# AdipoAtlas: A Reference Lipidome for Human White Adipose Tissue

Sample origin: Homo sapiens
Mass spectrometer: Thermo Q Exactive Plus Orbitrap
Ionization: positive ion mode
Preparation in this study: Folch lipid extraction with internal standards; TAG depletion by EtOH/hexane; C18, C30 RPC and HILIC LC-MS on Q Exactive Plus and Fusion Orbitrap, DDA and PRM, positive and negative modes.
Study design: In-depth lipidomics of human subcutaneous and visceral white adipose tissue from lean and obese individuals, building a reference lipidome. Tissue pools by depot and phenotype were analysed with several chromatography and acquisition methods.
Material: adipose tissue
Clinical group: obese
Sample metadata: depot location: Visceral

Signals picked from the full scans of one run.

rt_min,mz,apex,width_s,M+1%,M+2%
22.03,141.000,5.7e6,4,-,-
22.03,632.634,1.2e6,8,51,-
22.06,159.030,1.3e6,7,-,-
22.07,226.951,3.5e6,38,-,-
22.07,145.017,8.7e5,249,-,-
22.07,700.599,7.1e5,10,22,-
22.09,214.085,1.9e6,11,-,-
22.09,160.023,9.3e5,45,-,-
22.09,232.120,1.1e6,300,-,-
22.11,721.577,1.5e6,9,43,10
22.11,699.595,1.4e6,10,-,-
22.14,164.013,1.0e6,95,-,-
22.15,149.117,4.9e5,195,-,-
22.16,288.922,1.1e6,121,-,-
22.17,103.956,1.0e6,67,-,-
22.18,141.000,5.4e6,8,-,-
22.18,214.084,2.0e6,17,-,-
22.18,223.096,1.7e6,33,-,-
22.22,220.935,7.3e5,113,-,-
22.24,125.986,1.1e6,29,-,-
22.24,164.921,5.3e5,92,-,-
22.25,897.751,3.3e6,11,-,-
22.25,871.736,1.8e6,9,55,20
22.25,223.096,1.7e6,7,-,-
22.25,923.767,1.0e6,12,65,23
22.25,899.757,6.0e5,9,22,-
22.26,913.725,8.0e5,9,65,-
22.27,146.980,2.8e6,20,-,-
22.28,898.754,1.9e6,11,-,-
22.28,892.796,1.3e6,11,55,17
22.28,866.780,6.4e5,9,62,25
22.28,918.812,5.1e5,10,57,-
22.28,199.189,1.8e6,44,-,-
22.30,141.000,5.4e6,4,-,-
22.30,214.084,2.1e6,15,-,-
22.35,976.778,5.9e5,10,64,-
22.35,223.096,1.8e6,27,-,-
22.37,687.645,3.1e6,10,-,-
22.37,738.660,2.5e6,11,-,-
22.37,744.619,9.4e5,13,-,-
22.39,141.000,5.6e6,5,-,-
22.39,702.616,7.6e5,10,-,-
22.42,646.649,1.5e6,10,47,-
22.42,688.648,6.6e5,10,23,-
22.43,664.660,5.2e6,9,45,11
22.43,743.615,2.2e6,13,-,-
22.43,712.644,1.3e6,9,47,12
22.43,739.663,1.2e6,12,31,-
22.43,717.600,8.8e5,10,47,-
22.43,759.589,8.2e5,12,34,-
22.47,141.000,5.6e6,9,-,-
22.47,177.055,3.7e6,32,-,-
22.47,214.095,1.5e6,31,-,-
22.47,102.128,5.9e5,77,-,-
22.49,764.676,3.6e6,12,-,-
22.49,214.084,1.9e6,7,-,-
22.49,785.605,1.2e6,10,51,12
22.49,284.295,6.3e5,203,-,-
22.50,790.691,2.9e6,15,54,18
22.50,766.682,5.6e5,10,17,-
22.51,811.621,9.4e5,12,63,-
22.52,102.092,3.4e6,30,-,-
22.52,795.647,2.6e6,13,52,17
22.53,769.631,3.0e6,11,53,16
22.53,765.679,1.7e6,12,-,-
22.57,146.980,2.7e6,23,-,-
22.57,818.713,5.0e5,13,-,-
22.58,805.706,2.3e6,8,58,21
22.59,827.688,6.3e5,8,52,22
22.60,403.357,6.3e5,9,35,-
22.60,171.138,6.2e5,281,-,-
22.64,816.707,3.1e6,15,55,-
22.64,821.662,3.0e6,13,60,20
22.64,837.636,1.2e6,13,53,16
22.66,159.030,1.3e6,51,-,-
22.66,362.926,8.9e5,113,-,-
22.69,118.065,1.7e6,4,-,-
22.69,125.986,8.9e5,14,-,-
22.70,159.011,2.9e6,180,-,-
22.72,842.723,1.3e6,15,-,-
22.73,114.092,1.9e6,244,-,-
22.73,847.678,1.5e6,13,53,22
22.73,199.189,1.8e6,29,-,-
22.73,863.652,5.4e5,13,64,22
22.76,121.123,1.5e6,42,-,-
22.77,160.023,1.0e6,10,-,-
22.78,843.727,9.5e5,18,-,-
22.79,141.000,5.7e6,9,-,-
22.80,214.084,2.1e6,19,-,-
22.84,925.783,8.3e5,12,56,15
22.85,177.055,3.6e6,17,-,-
22.85,252.045,5.4e5,33,-,-
22.85,894.812,5.3e5,9,-,-
22.86,236.071,2.4e6,37,11,5
22.86,146.980,2.3e6,16,-,-
22.86,223.096,1.8e6,33,-,-
22.86,149.023,3.2e6,230,-,-
22.86,899.767,1.2e6,11,-,-
22.86,430.914,8.0e5,109,-,-
22.88,338.342,7.8e5,241,-,-
22.89,894.754,1.4e6,18,62,-
22.89,216.923,1.0e6,115,-,-
22.89,900.770,7.5e5,10,-,-
22.89,577.480,5.2e5,33,43,-
22.90,121.123,1.5e6,9,-,-
22.90,899.709,1.3e6,10,68,29
22.90,677.551,1.0e6,8,47,11
22.90,874.697,8.1e5,19,32,-
22.90,205.075,6.9e5,193,-,-
22.91,915.683,5.3e5,9,75,21
22.92,226.951,4.3e6,88,-,-
22.92,158.964,1.1e6,118,-,-
22.92,672.596,1.1e6,7,39,-
22.92,591.496,7.9e5,33,-,-
22.93,141.000,5.1e6,4,-,-
22.93,214.094,1.6e6,21,-,-
22.94,125.986,8.3e5,9,-,-
22.95,868.738,1.4e6,27,59,-
22.95,873.694,1.3e6,18,-,-
23.02,813.636,1.6e6,14,-,-
23.02,787.621,1.2e6,8,54,-
23.03,141.000,5.2e6,4,-,-
23.03,214.085,1.9e6,7,-,-
23.04,159.011,2.9e6,16,-,-
23.04,214.084,2.0e6,17,-,-
23.05,771.647,5.2e6,8,52,13
23.05,745.631,1.3e6,9,-,-
23.05,814.640,8.1e5,15,-,-
23.05,118.065,1.7e6,24,-,-
23.07,741.679,2.0e6,8,-,-
23.07,768.698,1.7e6,9,-,-
23.07,159.030,1.1e6,3,-,-
23.07,746.634,6.1e5,9,28,-
23.08,146.980,1.8e6,4,-,-
23.10,740.676,4.1e6,8,-,-
23.10,121.123,1.7e6,22,-,-
23.10,742.682,5.1e5,8,-,-
23.11,141.000,5.7e6,5,-,-
23.11,214.095,1.9e6,16,-,-
23.13,839.652,2.1e6,11,56,-
23.13,118.065,1.7e6,3,-,-
23.13,125.986,8.2e5,95,-,-
23.15,146.980,1.7e6,31,-,-
23.16,846.744,2.4e6,13,-,-
23.18,215.089,1.9e6,110,-,-
23.18,159.030,1.3e6,18,-,-
23.22,865.668,1.6e6,13,57,19
23.24,847.747,5.3e5,15,-,-
23.26,141.000,5.7e6,8,-,-
23.26,214.095,1.9e6,11,10,-
23.26,163.133,5.2e5,228,-,-
23.27,199.189,1.7e6,10,-,-
23.28,903.732,8.6e5,12,-,-
23.30,897.773,5.2e6,12,-,-
23.30,901.725,4.3e6,17,-,-
23.30,118.065,1.7e6,25,-,-
23.30,141.000,5.4e6,3,-,-
23.30,917.699,9.5e5,17,-,-
23.30,160.023,9.0e5,23,-,-
23.34,214.084,1.9e6,8,-,-
23.34,102.128,5.6e5,3,-,-
23.35,223.096,1.5e6,3,-,-
23.36,902.728,2.5e6,17,-,-
23.36,785.663,4.9e5,10,56,-
23.37,806.723,1.6e6,11,72,17
23.37,811.678,8.5e5,11,54,-
23.37,918.703,7.4e5,14,30,-
23.37,891.683,1.6e6,16,63,-
23.37,780.707,1.3e6,9,46,-
23.37,868.738,7.2e5,8,58,-
23.37,873.763,6.4e5,8,-,-
23.38,212.074,2.5e6,274,-,-
23.39,223.096,1.7e6,43,-,-
23.42,832.738,1.9e6,10,66,16
23.42,920.770,1.6e6,8,69,-
23.42,925.725,1.2e6,7,62,-
23.42,837.694,9.7e5,9,73,-
23.42,946.785,5.4e5,8,-,-
23.43,214.095,1.9e6,8,10,-
23.44,177.055,3.3e6,7,-,-
23.48,141.000,5.8e6,2,-,-
23.48,863.709,7.6e5,9,54,-
23.49,214.085,1.8e6,20,-,-
23.50,705.582,8.0e5,6,45,14
23.50,858.754,1.4e6,14,-,-
23.50,885.773,5.0e5,10,36,-
23.50,683.600,4.9e5,8,45,-
23.52,214.084,2.0e6,15,-,-
23.53,927.741,1.2e6,12,75,29
23.53,859.757,9.2e5,14,31,9
23.54,102.092,4.1e6,10,7,-
23.54,700.627,2.7e6,7,46,10
23.54,841.667,1.5e6,11,59,18
23.54,827.700,1.4e6,12,-,-
23.54,884.769,6.8e5,15,-,-
23.55,141.000,5.7e6,9,-,-
23.56,214.098,5.3e5,5,-,-
23.57,922.785,4.8e6,9,66,20
23.58,826.697,4.5e6,13,-,-
23.59,799.678,4.2e6,10,52,20
23.59,815.652,6.6e5,7,69,-
23.59,549.487,5.4e5,10,-,-
23.62,521.456,6.4e5,9,34,-
23.62,215.096,6.3e5,2,-,-
23.62,773.663,5.6e5,8,-,-
23.63,149.023,2.3e6,5,-,-
23.63,214.095,1.7e6,8,-,-
23.63,868.687,1.1e6,11,24,-
23.68,867.683,1.5e6,11,-,-
23.68,523.472,8.0e5,8,44,-
23.68,215.095,5.3e5,4,-,-
23.69,118.065,1.5e6,4,-,-
23.69,537.488,4.9e5,29,40,-
23.70,159.011,3.1e6,10,-,-
23.72,118.065,1.6e6,7,-,-
23.73,919.715,9.8e5,20,-,-
23.76,215.087,1.1e6,47,-,-
23.77,920.718,6.0e5,15,-,-
23.78,893.699,2.3e6,13,-,-
23.78,880.734,6.1e5,10,-,-
23.79,214.095,2.0e6,14,-,-
23.80,159.030,1.2e6,6,-,-
23.81,948.800,1.1e6,10,82,-
23.81,894.702,1.3e6,13,-,-
23.82,212.074,2.4e6,8,-,-
23.82,214.085,1.9e6,19,-,-
23.83,922.785,4.3e6,8,65,-
23.83,216.096,1.5e6,306,-,-
23.86,927.740,1.3e6,8,64,-
23.86,119.086,5.4e5,246,-,-
23.87,214.085,2.0e6,13,-,-
23.89,808.738,4.3e6,9,54,15
23.89,886.785,3.1e6,10,60,20
23.89,159.011,3.1e6,16,-,-
23.89,121.123,1.9e6,63,-,-
23.89,839.709,1.9e6,11,55,18
23.89,836.760,1.3e6,11,18,-
23.89,101.079,6.7e5,15,-,-
23.90,861.773,4.8e6,9,31,6
23.90,813.694,1.1e6,8,64,-
23.90,782.723,1.0e6,11,52,-
23.92,362.926,6.0e5,17,-,-
23.94,102.092,3.0e6,11,-,-
23.94,177.055,3.0e6,11,-,-
23.94,865.725,2.8e6,7,59,20
23.94,950.816,1.7e6,11,74,24
23.94,891.740,1.1e6,8,70,20
23.94,955.772,8.9e5,7,61,23
23.94,881.699,6.3e5,6,69,-
23.95,945.730,8.2e5,6,-,-
23.95,158.964,8.0e5,18,-,-
23.97,226.951,3.3e6,18,5,-
23.97,114.092,1.6e6,20,-,-
23.97,430.914,6.5e5,16,-,-
23.97,288.922,6.2e5,15,-,-
23.98,929.756,3.0e6,7,67,24
23.98,212.074,2.5e6,31,-,-
23.98,216.923,7.6e5,15,-,-
23.98,946.734,5.0e5,7,-,-
23.99,141.000,5.7e6,6,-,-
23.99,149.023,2.8e6,17,-,-
23.99,214.095,1.7e6,14,-,-
24.00,214.085,1.8e6,9,-,-
24.01,214.084,2.3e6,12,-,-
24.02,102.754,4.9e5,9,-,-
24.07,159.011,3.0e6,12,-,-
24.07,848.811,5.2e5,3,-,-
24.07,869.699,1.9e6,10,53,17
24.08,100.087,2.3e6,8,-,-
24.08,100.087,8.9e5,3,-,-
24.11,100.199,2.6e6,4,-,-
24.11,904.812,8.5e5,9,-,-
24.11,921.730,7.8e5,22,-,-
24.11,921.709,5.7e5,8,-,-
24.12,827.709,4.2e6,10,-,-
24.12,549.487,2.0e6,5,52,-
24.12,523.472,1.1e6,10,-,-
24.12,577.519,1.0e6,8,-,-
24.12,829.715,7.5e5,6,-,-
24.12,849.815,6.4e5,5,-,-
24.12,843.682,5.9e5,11,51,-
24.12,212.190,5.7e5,9,-,-
24.13,874.829,8.8e5,4,70,-
24.13,900.846,4.9e5,6,-,-
24.14,215.096,5.0e5,6,-,-
24.15,141.000,5.4e6,3,-,-
24.15,100.088,5.1e6,9,-,-
24.15,828.712,2.0e6,11,-,-
24.15,575.503,1.3e6,10,-,-
24.15,100.311,8.9e5,10,-,-
24.15,848.812,8.1e5,3,-,-
24.15,601.518,7.2e5,9,57,-
24.15,857.759,6.2e5,8,62,-
24.15,922.734,5.6e5,21,40,-
24.15,578.522,5.1e5,5,-,-
24.16,874.829,1.1e6,4,66,-
24.17,100.198,9.6e5,3,-,-
24.20,100.087,1.6e6,5,-,-
24.20,875.743,8.1e5,6,-,-
24.20,848.812,7.6e5,2,-,-
24.20,218.694,7.1e5,10,-,-
24.20,897.721,5.2e5,12,-,-
24.20,799.748,5.1e5,9,-,-
24.20,822.795,5.0e5,4,-,-
24.21,801.694,6.8e5,8,-,-
24.23,874.749,8.4e5,7,-,-
24.24,874.740,1.3e6,10,-,-
24.25,102.092,2.8e6,23,-,-
24.25,895.714,2.7e6,10,60,-
24.25,551.503,9.2e5,25,50,-
24.25,947.727,8.4e5,9,59,21
24.25,848.812,5.2e5,4,-,-
24.27,233.112,5.6e5,26,-,-
24.28,214.095,1.8e6,23,-,-
24.28,160.023,9.1e5,37,-,-
24.29,114.092,1.5e6,18,-,-
24.30,177.055,2.5e6,8,-,-
24.30,215.095,6.0e5,7,-,-
24.31,215.089,2.4e6,94,-,-
24.32,141.000,5.8e6,10,-,-
24.32,118.065,1.7e6,7,-,-
24.33,214.084,2.1e6,13,-,-
24.36,888.801,5.5e6,15,65,20
24.36,952.832,1.6e6,9,-,-
24.38,146.980,1.5e6,4,-,-
24.39,214.084,2.0e6,8,-,-
24.40,953.835,1.0e6,9,35,11
24.40,957.787,5.4e5,13,64,-
24.41,867.740,3.5e6,11,64,24
24.41,883.714,9.1e5,11,57,-
24.41,914.816,6.7e5,16,70,-
24.41,288.922,6.1e5,20,-,-
24.44,118.065,1.6e6,6,-,-
24.44,160.023,9.6e5,11,-,-
24.44,362.926,7.7e5,18,-,-
24.45,159.011,3.1e6,32,-,-
24.45,931.772,1.8e6,12,61,22
24.47,214.095,1.7e6,14,-,-
24.47,216.923,7.6e5,16,-,-
24.48,841.725,2.1e6,9,63,-
24.49,144.982,3.4e6,21,-,-
24.49,214.084,2.1e6,13,-,-
24.49,857.699,5.6e5,8,62,-
24.50,236.071,2.0e6,18,11,5
24.50,159.030,1.2e6,4,-,-
24.52,158.964,9.3e5,20,-,-
24.52,893.756,1.8e6,13,61,21
24.52,810.754,1.3e6,17,61,16
24.52,815.710,5.4e5,7,53,23
24.53,226.951,3.6e6,18,-,-
24.53,114.092,1.5e6,25,-,-
24.53,159.030,1.3e6,3,-,-
24.53,430.914,7.5e5,18,-,-
24.54,177.055,3.1e6,18,-,-
24.56,102.092,3.8e6,11,-,-
24.56,149.023,2.9e6,20,-,-
24.57,214.085,1.9e6,18,-,-
24.58,212.074,2.5e6,39,-,-
24.58,160.023,9.1e5,16,-,-
24.58,100.311,5.5e5,2,-,-
24.58,923.745,2.8e6,5,57,24
24.58,100.862,5.5e5,5,15,-
24.59,121.122,1.9e6,17,-,-
24.59,100.422,8.2e5,3,-,-
24.59,931.850,6.7e5,9,36,34
24.61,141.000,5.7e6,6,-,-
24.62,149.023,2.5e6,3,-,-
24.63,144.982,2.7e6,8,-,-
24.64,214.095,1.9e6,15,-,-
24.65,149.023,2.0e6,8,-,-
24.65,118.065,1.7e6,5,-,-
24.66,100.423,3.5e6,11,-,-
24.66,100.422,1.3e6,8,12,-
24.66,949.743,1.1e6,11,-,-
24.66,100.535,1.0e6,11,15,-
24.66,876.843,9.4e5,4,-,-
24.69,100.312,5.5e6,11,19,-
24.69,100.311,2.2e6,6,16,-
24.69,908.836,7.9e5,11,-,-
24.70,100.422,1.3e6,6,-,-
24.70,604.538,6.9e5,8,36,-
24.71,876.756,1.6e6,10,50,-
24.71,929.835,3.8e6,9,31,-
24.71,897.730,2.3e6,16,-,-
24.71,877.848,1.0e6,6,-,-
24.71,876.765,1.0e6,8,79,-
24.71,876.743,7.7e5,9,-,-
24.72,102.092,2.6e6,7,-,-
24.72,859.774,6.8e5,5,52,-
24.73,603.534,1.8e6,8,-,-
24.73,950.746,6.3e5,11,37,-
24.74,577.519,3.0e6,11,40,9
24.74,898.733,1.6e6,14,36,-
24.74,219.198,8.4e5,10,18,-
24.74,854.798,6.6e5,9,-,-
24.75,214.084,1.8e6,6,-,-
24.76,141.000,5.4e6,7,-,-
24.77,214.084,2.1e6,7,-,-
24.77,118.065,1.6e6,7,-,-
24.78,144.982,2.4e6,4,-,-
